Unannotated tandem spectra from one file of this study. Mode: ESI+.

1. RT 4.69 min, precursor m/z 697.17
```text
[311.1818,0.038]
[549.4282,0.419]
[550.5488,0.146]
[551.5192,1.000]
[564.2728,0.036]
[567.1818,0.033]
[569.2728,0.033]
[652.3636,0.038]
[677.4546,0.037]
[678.4233,0.465]
[679.3420,0.602]
[680.2761,0.307]
```

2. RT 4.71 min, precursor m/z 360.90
```text
[131.9681,0.074]
[147.8996,0.039]
[213.2310,0.026]
[214.2720,0.030]
[228.9684,0.241]
[229.9858,0.038]
[244.9731,1.000]
[246.1779,0.045]
[262.9646,0.019]
[294.1809,0.036]
[315.2807,0.021]
[325.1068,0.260]
[327.8857,0.039]
[331.2748,0.043]
[333.1864,0.033]
[342.1573,0.182]
[343.1431,0.147]
[345.1152,0.040]
```

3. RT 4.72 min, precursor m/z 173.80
```text
[70.0000,0.041]
[113.9578,0.559]
[126.9640,0.345]
[127.9901,0.411]
[131.0141,0.420]
[145.0950,0.226]
[155.0720,0.382]
[155.9806,1.000]
```

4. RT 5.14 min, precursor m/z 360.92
```text
[131.9841,0.060]
[213.1328,0.079]
[229.0718,0.177]
[230.2304,0.023]
[243.1752,0.032]
[244.0539,0.038]
[245.0553,1.000]
[246.1277,0.134]
[263.0071,0.036]
[301.3516,0.029]
[316.3667,0.037]
[324.9701,0.208]
[330.2385,0.075]
[342.2753,0.119]
[343.1363,0.083]
[347.8183,0.034]
[351.0890,0.064]
[351.6757,0.059]
```

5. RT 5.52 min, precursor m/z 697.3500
```text
[322.1818,0.033]
[453.1818,0.031]
[549.4637,0.514]
[550.5113,0.221]
[551.5214,1.000]
[552.6416,0.108]
[565.2728,0.031]
[567.2351,0.077]
[678.4033,0.294]
[679.2703,0.425]
[680.3857,0.306]
[681.3607,0.153]
```

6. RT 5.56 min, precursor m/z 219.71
```text
[89.8600,0.267]
[118.1295,0.158]
[119.0958,0.309]
[130.0479,0.064]
[163.0000,0.026]
[173.0906,0.207]
[174.0000,0.024]
[177.1818,0.023]
[183.0909,0.029]
[187.0969,0.090]
[192.0909,0.022]
[201.0537,1.000]
[202.0894,0.732]
[203.1911,0.230]
[205.0000,0.025]
[210.0909,0.022]
```

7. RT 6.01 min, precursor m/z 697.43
```text
[311.3461,0.133]
[360.3875,0.354]
[386.1818,0.019]
[482.2650,0.059]
[528.4122,0.037]
[549.6620,0.336]
[550.4606,0.146]
[551.5050,1.000]
[552.4100,0.120]
[565.2322,0.051]
[581.3169,0.053]
[593.1818,0.017]
[617.5902,0.046]
[662.4546,0.017]
[676.3636,0.020]
[678.4145,0.186]
[679.2706,0.336]
[680.4147,0.300]
```

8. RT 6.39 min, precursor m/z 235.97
```text
[69.9185,0.067]
[109.9526,0.462]
[111.0323,0.036]
[137.8705,0.117]
[161.9922,0.521]
[163.0314,0.073]
[165.9411,1.000]
[167.0636,0.089]
[179.0849,0.011]
[189.9670,0.198]
[191.1292,0.070]
[192.1809,0.017]
[206.9933,0.640]
[207.9862,0.088]
[209.0649,0.011]
[217.0455,0.257]
[218.0157,0.110]
[219.1685,0.018]
```

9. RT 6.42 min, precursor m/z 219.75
```text
[89.9808,0.193]
[117.9895,0.096]
[129.9577,0.034]
[132.1349,0.036]
[138.0909,0.017]
[145.0000,0.018]
[147.9554,0.036]
[159.1305,0.047]
[173.0973,0.126]
[175.0008,0.054]
[176.1818,0.022]
[191.0472,0.033]
[201.0853,1.000]
[202.0381,0.445]
[203.0975,0.255]
[210.1299,0.039]
```

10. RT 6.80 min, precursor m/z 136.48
```text
[80.9720,0.236]
[91.0441,0.051]
[94.9724,0.218]
[108.9753,0.102]
[118.9685,1.000]
[119.9384,0.131]
```

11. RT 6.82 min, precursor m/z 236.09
```text
[109.9330,0.450]
[110.9859,0.028]
[137.8721,0.122]
[161.9084,0.520]
[163.0661,0.045]
[165.9459,1.000]
[166.9641,0.091]
[174.0967,0.019]
[178.9941,0.011]
[189.9848,0.184]
[191.1611,0.060]
[207.0562,0.594]
[208.0992,0.093]
[209.1153,0.031]
[217.0807,0.208]
[217.9551,0.108]
[219.1069,0.023]
[220.0651,0.029]
```

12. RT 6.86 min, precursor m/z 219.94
```text
[90.0277,0.316]
[119.0955,0.196]
[132.0909,0.017]
[145.9932,0.068]
[148.0442,0.042]
[159.9091,0.018]
[161.1818,0.017]
[163.0000,0.024]
[173.1374,0.260]
[176.0059,0.198]
[184.0918,0.073]
[187.0927,0.069]
[201.0507,1.000]
[202.0465,0.846]
[203.1436,0.276]
[205.1309,0.099]
[210.7662,0.083]
```

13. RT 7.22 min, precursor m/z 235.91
```text
[69.9537,0.079]
[109.8690,0.434]
[111.0154,0.032]
[121.9621,0.011]
[137.9296,0.136]
[139.0662,0.011]
[162.0572,0.593]
[163.1155,0.064]
[165.9323,1.000]
[166.9609,0.110]
[179.0975,0.016]
[189.9515,0.210]
[191.0461,0.061]
[207.0486,0.627]
[208.1416,0.081]
[217.0095,0.231]
[218.0164,0.129]
[219.1137,0.013]
```

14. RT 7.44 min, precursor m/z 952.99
```text
[614.3629,0.268]
[616.2715,1.000]
[933.5927,0.109]
[934.4399,0.238]
[935.1818,0.049]
```

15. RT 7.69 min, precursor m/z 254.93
```text
[122.9743,0.042]
[194.0293,0.919]
[194.9927,1.000]
[196.0057,0.109]
[209.1015,0.014]
[212.1651,0.059]
[220.1355,0.055]
[222.1655,0.017]
[236.0049,0.050]
[237.0469,0.920]
[238.1501,0.107]
```

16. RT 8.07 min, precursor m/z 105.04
```text
[59.9563,0.399]
[85.9447,0.331]
[86.8805,1.000]
[87.8758,0.051]
```

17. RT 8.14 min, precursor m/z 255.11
```text
[87.9430,0.010]
[123.0191,0.046]
[130.0572,0.010]
[165.1789,0.011]
[194.0506,0.889]
[195.0525,1.000]
[196.0824,0.124]
[197.0982,0.013]
[209.0559,0.017]
[212.0066,0.068]
[218.1057,0.013]
[220.1455,0.052]
[222.1208,0.014]
[223.1031,0.012]
[236.0094,0.069]
[237.0435,0.930]
[238.0084,0.115]
[239.1375,0.022]
```

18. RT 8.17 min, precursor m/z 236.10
```text
[111.9233,0.011]
[140.0503,0.017]
[190.1831,0.011]
[194.0303,1.000]
[195.0401,0.101]
[209.1600,0.185]
[218.0814,0.039]
[219.0333,0.030]
[220.0204,0.068]
```

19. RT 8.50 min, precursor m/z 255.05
```text
[123.0058,0.053]
[123.9820,0.012]
[165.1349,0.011]
[166.0208,0.010]
[194.0625,0.915]
[195.0499,1.000]
[196.0490,0.123]
[197.1189,0.013]
[209.1264,0.016]
[212.0702,0.057]
[218.1683,0.010]
[220.0271,0.051]
[222.0113,0.016]
[236.0718,0.075]
[237.0696,0.935]
[238.1141,0.131]
[239.1623,0.025]
```

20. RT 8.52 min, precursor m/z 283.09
```text
[142.0794,0.042]
[149.1216,0.043]
[149.9922,0.042]
[156.1477,0.033]
[163.0830,0.050]
[184.1389,0.040]
[192.0269,0.212]
[193.1894,0.036]
[198.1718,0.062]
[212.1702,0.044]
[247.1847,0.565]
[248.1856,0.129]
[250.1055,0.299]
[251.1968,0.041]
[264.0685,0.062]
[265.1177,1.000]
[266.1007,0.226]
[273.1316,0.166]
```

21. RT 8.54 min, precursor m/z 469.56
```text
[241.2345,0.139]
[286.0909,0.058]
[321.3636,0.062]
[324.1839,0.210]
[338.3149,0.833]
[355.2727,0.050]
[356.3636,0.069]
[387.1818,0.052]
[424.3141,0.161]
[426.0432,0.112]
[432.1818,0.050]
[438.0909,0.058]
[450.0470,0.116]
[451.3089,1.000]
[452.2944,0.944]
[453.2281,0.103]
```

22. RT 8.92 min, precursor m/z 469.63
```text
[260.1374,0.107]
[324.2727,0.049]
[337.3636,0.047]
[338.2292,1.000]
[343.4146,0.118]
[349.1818,0.064]
[423.3636,0.050]
[450.4593,0.215]
[451.1997,0.554]
[452.0963,0.727]
[453.2194,0.124]
```

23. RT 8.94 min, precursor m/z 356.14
```text
[129.0364,0.143]
[130.0069,0.184]
[146.9782,0.396]
[176.0875,0.330]
[181.0474,0.055]
[208.9477,0.128]
[211.1276,0.054]
[223.0947,0.097]
[229.1371,0.061]
[239.0003,0.074]
[240.1792,0.094]
[264.9609,0.059]
[283.1981,0.111]
[297.1342,0.055]
[313.1362,0.080]
[337.2793,0.597]
[338.1829,1.000]
[339.1953,0.381]
```

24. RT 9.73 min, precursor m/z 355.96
```text
[130.0503,0.218]
[147.0846,0.462]
[148.0867,0.102]
[176.0485,0.448]
[209.0798,0.261]
[224.1366,0.076]
[225.1818,0.029]
[229.1445,0.182]
[283.1087,0.091]
[309.2681,0.170]
[310.1868,0.091]
[311.2274,0.073]
[312.2727,0.029]
[323.2260,0.125]
[337.2127,1.000]
[338.2224,0.872]
[339.2184,0.198]
[346.6801,0.070]
```

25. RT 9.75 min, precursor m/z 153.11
```text
[93.0109,0.022]
[96.9283,0.026]
[105.8483,0.304]
[106.9103,0.027]
[107.9502,0.010]
[109.0521,0.031]
[110.0496,0.028]
[110.9999,0.039]
[122.9785,0.043]
[123.9984,0.018]
[125.0032,0.032]
[125.9105,0.022]
[133.9307,0.330]
[134.8667,1.000]
[136.0252,0.170]
[136.9532,0.010]
```

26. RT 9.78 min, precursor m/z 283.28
```text
[128.0168,0.036]
[148.9836,0.047]
[150.0625,0.035]
[156.1178,0.035]
[163.1039,0.042]
[177.0955,0.035]
[191.9978,0.185]
[198.1114,0.048]
[212.2361,0.040]
[247.2231,0.527]
[248.2586,0.114]
[250.0663,0.266]
[251.0775,0.045]
[264.1471,0.050]
[265.1044,1.000]
[266.0952,0.278]
[272.9412,0.082]
[273.7198,0.060]
```

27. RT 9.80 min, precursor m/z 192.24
```text
[135.0909,0.010]
[147.0392,0.113]
[153.0451,0.022]
[161.9524,0.672]
[173.9966,0.060]
[182.9703,1.000]
[184.1100,0.114]
```

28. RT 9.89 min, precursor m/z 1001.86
```text
[495.0529,0.052]
[607.4076,0.118]
[608.3156,0.048]
[663.3278,1.000]
[664.3437,0.281]
[984.1830,0.068]
```

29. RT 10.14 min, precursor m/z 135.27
```text
[85.0006,0.013]
[85.9264,0.304]
[86.9581,0.160]
[87.9394,0.196]
[88.9568,0.141]
[90.9261,0.047]
[92.9931,0.015]
[105.9901,0.020]
[106.9715,0.145]
[115.8756,0.201]
[117.0360,0.144]
[118.0669,0.036]
[118.8337,1.000]
```

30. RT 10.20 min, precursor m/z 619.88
```text
[247.2839,0.015]
[282.2231,0.303]
[303.3659,0.035]
[321.3779,0.056]
[338.3140,1.000]
[339.3586,0.010]
[341.1749,0.068]
[379.1846,0.033]
[391.1779,0.026]
[455.2659,0.013]
[506.2587,0.076]
[507.2758,0.018]
[600.4446,0.020]
[601.2186,0.105]
[602.3701,0.081]
```

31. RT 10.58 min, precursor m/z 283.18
```text
[128.0703,0.042]
[149.0049,0.041]
[150.0517,0.044]
[163.0689,0.045]
[170.0080,0.041]
[184.1777,0.038]
[192.0698,0.305]
[192.8996,0.064]
[198.2032,0.052]
[247.1889,0.535]
[248.1539,0.126]
[250.1454,0.254]
[251.2766,0.040]
[264.1734,0.070]
[265.1366,1.000]
[266.0922,0.222]
[273.0706,0.112]
[273.7270,0.040]
```

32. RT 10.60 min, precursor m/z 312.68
```text
[132.0427,1.000]
[180.0149,0.036]
[195.0086,0.146]
[197.0841,0.220]
[252.2269,0.019]
[253.1407,0.015]
[267.1353,0.032]
[268.1842,0.047]
[269.2253,0.020]
[276.2288,0.065]
[280.3303,0.062]
[281.1349,0.018]
[282.2408,0.053]
[284.2238,0.016]
[294.0566,0.680]
[295.1617,0.311]
[302.9016,0.076]
[304.3358,0.035]
```

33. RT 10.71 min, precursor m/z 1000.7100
```text
[495.4501,0.208]
[551.5927,0.089]
[607.3587,0.315]
[663.4171,1.000]
[877.6364,0.041]
[973.0909,0.045]
[981.5455,0.044]
```

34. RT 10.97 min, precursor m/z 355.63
```text
[129.1398,0.042]
[129.9738,0.115]
[147.1270,0.188]
[174.0055,0.071]
[176.0026,0.063]
[209.0750,0.134]
[241.1868,0.052]
[265.0844,0.051]
[267.0267,0.050]
[310.3365,0.128]
[311.2740,0.053]
[319.2318,0.129]
[320.2705,0.103]
[336.3243,0.387]
[337.2355,1.000]
[338.2195,0.526]
[345.8085,0.157]
[347.3163,0.057]
```

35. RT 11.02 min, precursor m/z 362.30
```text
[182.0908,0.201]
[214.1228,0.166]
[214.9981,0.163]
[229.0584,0.166]
[231.0840,0.319]
[244.2299,0.139]
[245.0632,0.299]
[246.0868,0.752]
[248.1507,0.193]
[262.9509,0.129]
[272.1775,0.131]
[317.2563,0.152]
[326.1440,0.175]
[343.2305,0.581]
[344.1727,1.000]
[345.2162,0.293]
[346.2614,0.106]
[352.3134,0.121]
```

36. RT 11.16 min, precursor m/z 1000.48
```text
[495.2732,0.162]
[607.3187,0.289]
[663.4001,1.000]
[685.4990,0.374]
[976.8621,0.156]
[982.3636,0.050]
```

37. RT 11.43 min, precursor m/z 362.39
```text
[117.9935,0.068]
[147.0948,0.083]
[182.0458,0.331]
[214.1187,0.119]
[215.0071,0.066]
[229.1074,0.290]
[230.2112,0.136]
[231.0260,0.238]
[243.0995,0.114]
[245.0644,0.364]
[246.1035,0.508]
[249.1269,0.139]
[317.2774,0.080]
[326.1255,0.132]
[331.1885,0.107]
[343.1719,0.569]
[344.1035,1.000]
[345.2196,0.276]
```

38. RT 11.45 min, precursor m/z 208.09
```text
[84.0095,0.051]
[110.0934,0.073]
[124.9591,0.066]
[136.0462,0.153]
[137.0429,0.112]
[149.0354,0.080]
[151.0337,0.057]
[162.0596,0.142]
[164.0933,0.214]
[165.9559,0.426]
[176.0171,0.064]
[179.0191,0.150]
[180.2009,0.087]
[181.0525,1.000]
[189.1342,0.561]
[189.9727,0.896]
[190.9986,0.198]
[191.9568,0.693]
```

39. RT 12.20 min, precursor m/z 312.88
```text
[131.9796,1.000]
[132.9714,0.050]
[195.0939,0.107]
[197.1270,0.179]
[198.1360,0.015]
[223.2326,0.014]
[232.1351,0.015]
[266.1361,0.042]
[267.0458,0.014]
[268.1546,0.057]
[269.1405,0.015]
[276.1764,0.030]
[277.1396,0.016]
[282.2317,0.041]
[294.1570,0.454]
[295.1721,0.258]
[296.0677,0.075]
[304.3767,0.106]
```

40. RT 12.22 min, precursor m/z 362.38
```text
[132.9571,0.064]
[182.0544,0.297]
[214.0557,0.085]
[215.0139,0.105]
[229.0777,0.155]
[230.1780,0.080]
[231.1104,0.240]
[245.0847,0.313]
[246.1341,0.472]
[301.3082,0.110]
[305.1734,0.100]
[318.2159,0.078]
[332.2000,0.107]
[343.1187,0.510]
[344.2020,1.000]
[345.2926,0.261]
[352.0911,0.126]
[353.1098,0.202]
```

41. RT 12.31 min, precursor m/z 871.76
```text
[338.3888,1.000]
[340.4083,0.764]
[476.2770,0.243]
[826.3194,0.133]
[852.4987,0.150]
[853.4546,0.066]
```

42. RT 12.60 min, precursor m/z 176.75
```text
[59.9556,0.014]
[111.9632,0.011]
[121.0172,0.037]
[130.0394,0.056]
[131.0614,0.015]
[148.9860,0.126]
[158.0248,0.181]
[158.9485,1.000]
[160.0172,0.059]
```

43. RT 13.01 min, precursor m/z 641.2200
```text
[283.2682,0.101]
[326.2239,0.068]
[360.3192,0.065]
[453.1627,0.194]
[501.4546,0.027]
[532.0909,0.034]
[543.3727,0.084]
[545.0909,0.023]
[608.2800,0.097]
[614.9091,0.025]
[622.2435,0.291]
[623.1198,1.000]
[624.1687,0.386]
[625.2730,0.072]
```

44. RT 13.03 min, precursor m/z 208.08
```text
[84.0471,0.036]
[125.0326,0.098]
[136.0419,0.086]
[137.0355,0.131]
[149.0068,0.053]
[150.0862,0.038]
[162.0442,0.135]
[164.0345,0.202]
[165.0488,0.038]
[166.0238,0.360]
[179.0873,0.043]
[180.1753,0.042]
[180.9438,1.000]
[184.1369,0.037]
[189.1019,0.246]
[190.0616,0.759]
[191.0329,0.188]
[192.0719,0.534]
```

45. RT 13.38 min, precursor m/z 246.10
```text
[120.0180,0.593]
[129.0455,0.112]
[132.0570,0.130]
[133.0401,0.139]
[147.0423,0.115]
[147.9925,0.187]
[181.0123,0.815]
[185.1456,0.102]
[199.0845,0.143]
[200.0523,0.316]
[201.0937,0.150]
[217.0415,1.000]
[218.1604,0.236]
[219.1211,0.107]
[227.0829,0.925]
[227.9950,0.941]
[229.0448,0.763]
[236.8664,0.156]
```

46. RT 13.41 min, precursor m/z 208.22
```text
[110.0065,0.044]
[122.9132,0.045]
[125.0138,0.066]
[136.0729,0.170]
[137.1025,0.114]
[149.0285,0.058]
[153.0323,0.067]
[162.0876,0.063]
[164.0136,0.131]
[165.0299,0.073]
[165.8941,0.391]
[179.0028,0.071]
[180.9734,1.000]
[189.0574,0.359]
[190.0695,0.774]
[191.0589,0.205]
[191.9677,0.631]
[199.1680,0.038]
```

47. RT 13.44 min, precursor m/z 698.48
```text
[311.2544,0.041]
[341.4053,0.022]
[360.2571,1.000]
[361.4052,0.020]
[550.3572,0.028]
[551.5202,0.298]
[552.5303,0.099]
[553.5902,0.048]
[655.5031,0.031]
[667.0000,0.011]
[679.3658,0.084]
[680.3461,0.245]
[681.4058,0.091]
[685.5038,0.018]
```

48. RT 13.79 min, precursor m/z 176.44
```text
[111.9569,0.015]
[114.0335,0.011]
[115.0416,0.010]
[115.9398,0.157]
[117.0866,0.013]
[129.9516,0.127]
[130.9877,0.020]
[132.9746,0.010]
[148.9802,0.049]
[156.9998,0.379]
[157.9995,0.421]
[158.9552,1.000]
[160.1325,0.016]
```

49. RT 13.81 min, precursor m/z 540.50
```text
[203.0483,0.068]
[270.2274,0.061]
[343.2761,0.180]
[360.4054,0.796]
[410.3636,0.043]
[426.2305,0.131]
[427.0490,0.066]
[441.3196,0.063]
[497.3179,0.068]
[498.2727,0.038]
[508.0505,0.174]
[518.9091,0.039]
[521.2712,0.742]
[522.3119,1.000]
[523.3155,0.736]
[524.1269,0.314]
[530.3193,0.070]
[531.2625,0.205]
```

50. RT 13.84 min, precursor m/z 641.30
```text
[326.2219,0.121]
[396.3169,0.061]
[453.1031,0.116]
[466.1453,0.064]
[499.1394,0.067]
[526.2242,0.100]
[544.2594,0.084]
[576.3234,0.145]
[597.3420,0.142]
[598.2232,0.158]
[604.3765,0.090]
[608.2672,0.078]
[621.8240,0.147]
[622.3909,0.501]
[623.2025,1.000]
[624.2556,0.500]
[626.5051,0.056]
[630.9572,0.060]
```

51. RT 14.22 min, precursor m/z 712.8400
```text
[341.3172,0.116]
[484.2820,0.145]
[496.4546,0.044]
[531.1818,0.052]
[558.2728,0.046]
[565.5484,0.696]
[566.4975,0.193]
[597.4128,0.096]
[599.4119,0.105]
[647.0909,0.045]
[668.4974,0.104]
[681.4546,0.047]
[683.4045,0.093]
[693.4230,0.784]
[694.5123,1.000]
[695.3837,0.648]
[696.4538,0.189]
[697.4042,0.099]
```

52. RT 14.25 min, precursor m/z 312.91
```text
[131.8662,1.000]
[133.0428,0.053]
[195.0490,0.140]
[197.0709,0.216]
[198.1874,0.027]
[238.0480,0.024]
[266.1360,0.035]
[267.1142,0.062]
[268.1758,0.034]
[269.1040,0.030]
[276.0948,0.024]
[280.2471,0.066]
[282.1752,0.028]
[294.0092,0.490]
[295.2172,0.264]
[296.2314,0.052]
[304.0179,0.071]
[304.7649,0.067]
```

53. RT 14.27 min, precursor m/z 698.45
```text
[311.3226,0.047]
[360.3371,1.000]
[551.5468,0.225]
[552.5831,0.094]
[652.1398,0.014]
[665.6865,0.013]
[679.3600,0.082]
[680.4227,0.106]
[681.4102,0.061]
```

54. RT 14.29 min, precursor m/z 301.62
```text
[116.0011,0.033]
[158.1316,0.039]
[185.9986,0.106]
[212.0810,0.045]
[217.0470,0.034]
[240.1627,0.093]
[244.9815,0.291]
[255.1286,0.056]
[256.0743,0.151]
[257.1710,0.041]
[259.0202,0.224]
[259.7322,0.033]
[265.2277,0.050]
[278.3158,0.045]
[283.0384,1.000]
[284.0345,0.862]
[285.1745,0.061]
[292.0780,0.106]
```

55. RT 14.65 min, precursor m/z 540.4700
```text
[202.9091,0.049]
[216.9605,0.081]
[314.3173,0.083]
[328.2308,0.103]
[360.3105,0.563]
[427.0909,0.033]
[439.3186,0.069]
[453.8182,0.033]
[496.4546,0.038]
[506.5009,0.093]
[521.2262,0.374]
[522.2231,1.000]
[523.3455,0.548]
[524.3636,0.047]
```

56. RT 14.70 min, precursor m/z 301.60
```text
[132.0308,0.112]
[143.9547,0.054]
[158.0683,0.087]
[186.0431,0.109]
[237.9869,0.064]
[240.2068,0.062]
[243.0397,0.085]
[245.0323,0.243]
[255.1491,0.143]
[256.1382,0.170]
[259.0610,0.181]
[266.2093,0.103]
[273.1311,0.156]
[283.0106,1.000]
[284.1165,0.818]
[285.1301,0.116]
[291.9628,0.102]
[292.7733,0.093]
```

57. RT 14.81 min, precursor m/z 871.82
```text
[339.2841,1.000]
[340.3708,0.368]
[475.1818,0.045]
[475.9536,0.147]
[693.0000,0.067]
[756.3130,0.109]
[838.9091,0.046]
[852.5455,0.186]
[853.6371,0.104]
[854.2728,0.045]
```

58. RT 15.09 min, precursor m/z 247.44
```text
[115.9903,0.070]
[118.0011,0.509]
[120.0788,0.035]
[120.9611,0.051]
[132.0859,0.034]
[133.0246,0.089]
[147.0805,0.092]
[148.0320,0.105]
[187.0433,0.038]
[201.0116,0.277]
[202.1567,0.107]
[204.0381,0.053]
[211.0905,0.178]
[218.0978,0.121]
[219.1859,0.118]
[228.0990,0.177]
[229.0105,1.000]
[230.0234,0.452]
```

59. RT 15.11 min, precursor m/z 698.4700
```text
[360.2507,1.000]
[455.3179,0.014]
[551.5106,0.384]
[552.4974,0.162]
[584.3658,0.023]
[650.4066,0.015]
[654.2789,0.036]
[656.6826,0.016]
[679.3528,0.123]
[680.4271,0.189]
[681.2905,0.122]
[682.5361,0.026]
```

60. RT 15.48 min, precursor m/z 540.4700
```text
[203.0434,0.087]
[205.0463,0.066]
[244.2727,0.037]
[328.0909,0.034]
[343.2289,0.247]
[360.3611,0.977]
[421.2761,0.243]
[424.2282,0.341]
[427.1694,0.152]
[490.3636,0.043]
[495.2281,0.144]
[496.3578,0.124]
[519.2298,0.069]
[521.2079,0.450]
[522.2562,1.000]
[523.2870,0.635]
[524.5460,0.112]
[530.3211,0.066]
```

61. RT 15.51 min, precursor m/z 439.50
```text
[183.1690,0.083]
[210.9763,0.427]
[212.1307,0.040]
[213.0921,0.023]
[229.0971,1.000]
[230.0959,0.060]
[244.0231,0.152]
[293.1053,0.054]
[308.1266,0.043]
[311.1138,0.026]
[324.1476,0.655]
[325.0588,0.099]
[326.1354,0.686]
[327.1508,0.107]
[342.2871,0.021]
[420.4011,0.117]
[421.2845,0.080]
[422.1540,0.074]
```

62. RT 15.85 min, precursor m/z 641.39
```text
[326.2263,0.067]
[342.4107,0.049]
[355.3179,0.048]
[360.2328,0.064]
[380.0909,0.028]
[396.2259,0.065]
[398.2328,0.084]
[453.0880,0.249]
[454.0428,0.076]
[513.2796,0.096]
[527.3230,0.063]
[545.1357,0.060]
[566.7273,0.027]
[581.2728,0.034]
[614.0481,0.075]
[622.3144,0.463]
[623.1628,1.000]
[624.2199,0.535]
```

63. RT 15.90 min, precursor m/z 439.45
```text
[183.1614,0.074]
[211.1359,0.399]
[212.0578,0.041]
[229.0197,1.000]
[230.1594,0.084]
[244.1109,0.121]
[277.1058,0.030]
[293.0190,0.050]
[308.2660,0.042]
[311.1564,0.053]
[324.1138,0.670]
[325.1926,0.125]
[326.1700,0.809]
[327.2993,0.110]
[394.1528,0.020]
[420.2549,0.081]
[421.2107,0.142]
[422.2754,0.081]
```

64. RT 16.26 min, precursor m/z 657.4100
```text
[336.2626,0.088]
[362.2514,0.013]
[449.2664,0.051]
[459.2985,0.036]
[510.3142,0.018]
[538.3985,0.056]
[542.2762,0.012]
[556.2919,1.000]
[557.3392,0.346]
[595.3854,0.562]
[596.4763,0.203]
[612.4548,0.011]
[613.3659,0.221]
[614.3967,0.082]
[621.4938,0.016]
[638.4045,0.053]
[639.2611,0.714]
[640.3732,0.200]
```

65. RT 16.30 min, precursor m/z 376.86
```text
[132.0333,0.174]
[133.0515,0.020]
[147.9881,0.029]
[211.1303,0.024]
[229.1471,0.057]
[243.9954,0.026]
[245.0755,0.455]
[247.2764,0.024]
[261.0536,1.000]
[262.1293,0.081]
[321.1357,0.018]
[341.2898,0.081]
[345.2820,0.047]
[358.1612,0.347]
[359.1705,0.302]
[360.0843,0.073]
[367.2675,0.044]
[367.9500,0.021]
```

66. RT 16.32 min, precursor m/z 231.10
```text
[69.8807,0.191]
[86.0334,0.097]
[89.9949,0.041]
[96.9467,0.035]
[114.9192,0.488]
[115.9289,0.120]
[126.9787,0.048]
[140.9263,0.112]
[158.9280,0.629]
[183.9702,0.789]
[184.9438,0.157]
[186.0906,0.165]
[187.0845,0.050]
[188.0524,0.054]
[211.9889,1.000]
[213.0285,0.550]
[214.1232,0.165]
[221.0385,0.037]
```

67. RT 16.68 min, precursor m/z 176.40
```text
[59.8929,0.115]
[112.0351,0.014]
[113.9701,0.010]
[116.0095,0.091]
[116.9075,0.017]
[121.0067,0.020]
[130.0466,0.130]
[130.9888,0.016]
[133.0727,0.014]
[149.0018,0.044]
[157.0060,0.256]
[157.9532,0.387]
[158.9645,1.000]
[160.1036,0.037]
```

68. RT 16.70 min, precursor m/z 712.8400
```text
[354.0000,0.039]
[425.0000,0.040]
[565.4907,1.000]
[566.4206,0.244]
[580.2297,0.083]
[581.2247,0.103]
[596.2706,0.130]
[597.2657,0.164]
[598.3181,0.075]
[615.6364,0.043]
[640.3636,0.051]
[651.1818,0.041]
[669.5455,0.039]
[681.3636,0.041]
[693.4059,0.472]
[694.4456,0.743]
[695.3389,0.969]
[696.3617,0.160]
```

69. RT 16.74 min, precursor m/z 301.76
```text
[132.0923,0.121]
[133.0579,0.047]
[158.0096,0.061]
[171.0958,0.038]
[186.0955,0.124]
[212.1396,0.053]
[240.2519,0.136]
[243.0423,0.043]
[245.0774,0.309]
[246.2757,0.044]
[255.1415,0.079]
[256.1872,0.204]
[257.1391,0.062]
[259.0714,0.149]
[266.0895,0.041]
[273.1051,0.084]
[283.0705,0.888]
[284.1765,1.000]
```

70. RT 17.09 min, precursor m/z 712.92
```text
[405.7273,0.052]
[552.4072,0.126]
[562.5455,0.064]
[565.5675,0.906]
[566.4542,0.375]
[580.1377,0.125]
[594.1818,0.055]
[596.5001,0.123]
[598.1324,0.121]
[609.4039,0.132]
[615.4078,0.145]
[669.2681,0.302]
[675.3636,0.065]
[676.1318,0.117]
[693.4511,0.608]
[694.3346,0.751]
[695.3849,1.000]
[696.3988,0.724]
```

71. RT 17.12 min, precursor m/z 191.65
```text
[117.9650,0.065]
[118.9769,0.069]
[135.1407,0.020]
[145.0809,0.082]
[146.0306,0.100]
[149.0406,0.066]
[149.9909,0.071]
[161.1377,0.023]
[162.1041,0.053]
[162.9954,0.062]
[164.0449,0.019]
[173.0022,1.000]
[173.9419,0.569]
[183.0445,0.125]
```

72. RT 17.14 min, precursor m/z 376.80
```text
[116.0429,0.019]
[132.1311,0.140]
[148.0007,0.033]
[211.1389,0.047]
[227.0978,0.026]
[229.0884,0.083]
[243.0736,0.022]
[244.0916,0.019]
[245.1010,0.305]
[260.9662,1.000]
[262.0702,0.103]
[286.2967,0.022]
[331.1420,0.047]
[341.1782,0.050]
[358.1682,0.477]
[359.2438,0.237]
[360.1647,0.102]
[366.7746,0.107]
```

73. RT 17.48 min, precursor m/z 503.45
```text
[166.0029,1.000]
[187.0945,0.018]
[229.1287,0.024]
[240.1018,0.020]
[244.1229,0.120]
[263.2311,0.045]
[336.3268,0.014]
[344.1873,0.044]
[356.2914,0.029]
[371.3485,0.038]
[387.3257,0.093]
[388.1282,0.030]
[389.3099,0.034]
[471.1880,0.022]
[484.3569,0.176]
[485.3342,0.176]
[486.3463,0.081]
[495.0513,0.022]
```

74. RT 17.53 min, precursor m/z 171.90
```text
[59.9607,0.032]
[87.9897,0.066]
[102.0076,0.089]
[110.0029,0.127]
[116.0432,0.037]
[125.0230,0.137]
[125.9607,0.226]
[130.0045,0.096]
[135.0904,0.045]
[137.0035,0.055]
[142.9927,0.180]
[150.9427,0.098]
[152.9689,1.000]
[154.0293,0.344]
[155.0473,0.922]
[156.0470,0.032]
[157.1431,0.039]
[160.0096,0.058]
```

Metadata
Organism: Streptomyces coelicolor
Mass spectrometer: LTQ FT
Preparation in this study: nanoDESI-MS directly from colonies on agar; polar and non-polar extraction solvents; LTQ FT instrument.
Method: nanoDESI-MS non-polar
Treatment: HYM signaling metabolite
Material: colony on agar
Time: day 2
Dataset: Streptomyces coelicolor vs. bacterial signaling molecules
